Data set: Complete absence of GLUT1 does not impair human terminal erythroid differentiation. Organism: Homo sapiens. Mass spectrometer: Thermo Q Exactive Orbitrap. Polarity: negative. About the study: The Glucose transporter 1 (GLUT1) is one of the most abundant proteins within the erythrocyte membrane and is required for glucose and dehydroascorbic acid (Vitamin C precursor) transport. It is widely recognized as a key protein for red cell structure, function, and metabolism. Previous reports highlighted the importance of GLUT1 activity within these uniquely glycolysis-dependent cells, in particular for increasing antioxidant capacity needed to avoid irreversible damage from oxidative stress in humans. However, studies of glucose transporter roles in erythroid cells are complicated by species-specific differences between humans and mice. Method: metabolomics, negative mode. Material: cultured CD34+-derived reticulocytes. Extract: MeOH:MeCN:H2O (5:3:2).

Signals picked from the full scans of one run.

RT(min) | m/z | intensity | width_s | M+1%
3.86 | 138.9862 | 5.6e3 | 9 | -
3.86 | 183.1017 | 4.2e3 | 10 | -
3.86 | 95.9842 | 1.7e4 | 10 | -
3.86 | 197.9571 | 1.5e4 | 10 | -
3.86 | 216.9279 | 1.3e4 | 11 | -
3.86 | 116.9581 | 1.1e4 | 10 | -
3.86 | 114.9789 | 1.0e4 | 11 | -
3.86 | 197.8942 | 9.3e3 | 9 | -
3.86 | 236.9026 | 8.0e3 | 7 | -
3.86 | 296.8198 | 5.1e3 | 7 | -
3.86 | 320.0622 | 4.8e3 | 6 | -
3.87 | 98.9721 | 4.7e3 | 6 | -
3.87 | 232.9053 | 4.7e3 | 5 | -
3.88 | 274.8720 | 1.3e4 | 8 | -
3.88 | 746.1377 | 4.7e3 | 13 | -
3.88 | 270.8886 | 4.0e3 | 4 | -
3.89 | 236.8869 | 2.2e4 | 13 | -
3.89 | 336.8984 | 1.9e4 | 10 | 24
3.89 | 198.9171 | 1.3e4 | 11 | -
3.89 | 118.9501 | 1.3e4 | 18 | -
3.89 | 256.9021 | 1.2e4 | 11 | -
3.89 | 194.9457 | 1.2e4 | 8 | -
3.89 | 252.9239 | 9.2e3 | 7 | -
3.89 | 123.9792 | 9.1e3 | 11 | -
3.89 | 192.0221 | 8.9e3 | 10 | -
3.89 | 260.9099 | 8.3e3 | 5 | -
3.89 | 254.9130 | 8.1e3 | 5 | -
3.89 | 199.9461 | 7.7e3 | 9 | -
3.89 | 238.8353 | 7.6e3 | 10 | -
3.89 | 170.9011 | 6.3e3 | 7 | -
3.89 | 319.0439 | 4.9e3 | 5 | -
3.89 | 314.8649 | 4.7e3 | 7 | -
3.89 | 256.8955 | 4.6e3 | 8 | -
3.89 | 356.8982 | 4.4e3 | 6 | -
3.89 | 276.8610 | 4.4e3 | 5 | -
3.89 | 158.9492 | 3.3e3 | 8 | -
3.90 | 198.9535 | 4.9e4 | 11 | -
3.90 | 505.9881 | 4.6e4 | 12 | -
3.90 | 258.9208 | 3.8e4 | 10 | -
3.90 | 276.9314 | 1.9e4 | 11 | -
3.90 | 527.9705 | 8.0e3 | 13 | -
3.90 | 276.8950 | 6.0e3 | 8 | -
3.90 | 218.8763 | 4.4e3 | 7 | -
3.90 | 396.8652 | 3.3e3 | 4 | -
3.91 | 314.9056 | 3.8e3 | 3 | -
3.91 | 190.8602 | 3.4e3 | 3 | -
3.91 | 302.0517 | 3.4e3 | 4 | -
3.92 | 294.8310 | 2.1e4 | 11 | 29
3.92 | 358.8382 | 3.9e3 | 6 | -
3.94 | 178.8579 | 4.1e3 | 4 | -
3.94 | 549.9522 | 3.3e3 | 15 | -
3.94 | 175.8875 | 3.1e3 | 15 | -
3.94 | 256.8654 | 2.9e3 | 5 | -
3.94 | 318.8764 | 2.8e3 | 3 | -
3.95 | 212.8488 | 3.6e3 | 4 | -
3.96 | 280.9572 | 7.9e3 | 11 | -
3.96 | 178.8874 | 6.2e3 | 7 | -
3.96 | 96.9206 | 3.2e3 | 3 | -
3.97 | 256.8461 | 1.2e4 | 16 | -
3.97 | 256.9127 | 4.6e3 | 6 | -
3.97 | 164.8881 | 3.2e3 | 4 | -
3.97 | 125.0343 | 2.4e3 | 4 | -
3.98 | 220.9358 | 5.9e3 | 9 | -
3.98 | 68.9941 | 2.2e3 | 4 | -
3.98 | 237.8872 | 2.1e3 | 2 | -
3.98 | 198.8654 | 3.7e3 | 9 | -
3.98 | 278.8280 | 3.1e3 | 11 | -
3.99 | 278.9321 | 4.8e3 | 5 | -
3.99 | 639.1278 | 3.7e3 | 3 | -
4.00 | 220.9130 | 3.7e4 | 10 | -
4.00 | 100.9841 | 3.3e4 | 20 | -
4.00 | 91.0205 | 1.8e4 | 8 | -
4.00 | 129.0179 | 4.0e3 | 9 | -
4.00 | 179.9021 | 3.4e3 | 9 | -
4.00 | 189.0297 | 2.3e3 | 6 | -
4.01 | 164.9560 | 1.7e4 | 19 | -
4.01 | 182.9877 | 1.2e4 | 9 | -
4.01 | 182.9223 | 9.9e3 | 9 | -
4.01 | 196.8683 | 9.6e3 | 8 | -
4.01 | 224.9333 | 7.9e3 | 8 | -
4.01 | 258.9130 | 5.4e3 | 10 | -
4.01 | 158.9430 | 3.5e3 | 10 | -
4.01 | 344.8750 | 3.3e3 | 9 | -
4.01 | 260.8923 | 3.3e3 | 6 | -
4.01 | 330.9427 | 3.1e3 | 8 | -
4.01 | 318.8899 | 2.6e3 | 5 | -
4.01 | 390.9191 | 2.5e3 | 3 | -
4.01 | 302.8904 | 2.4e3 | 4 | -
4.01 | 192.9722 | 2.2e3 | 4 | -
4.02 | 204.9126 | 2.1e4 | 10 | -
4.02 | 262.9291 | 1.6e4 | 10 | -
4.02 | 286.9164 | 1.5e4 | 9 | -
4.02 | 282.9578 | 1.3e4 | 10 | -
4.02 | 164.9770 | 1.1e4 | 10 | -
4.02 | 260.9055 | 1.0e4 | 10 | -
4.02 | 223.0198 | 9.1e3 | 7 | -
4.02 | 328.9010 | 8.0e3 | 7 | -
4.02 | 344.9319 | 7.3e3 | 8 | -
4.02 | 302.9162 | 6.7e3 | 8 | -
4.02 | 326.8778 | 5.6e3 | 8 | -
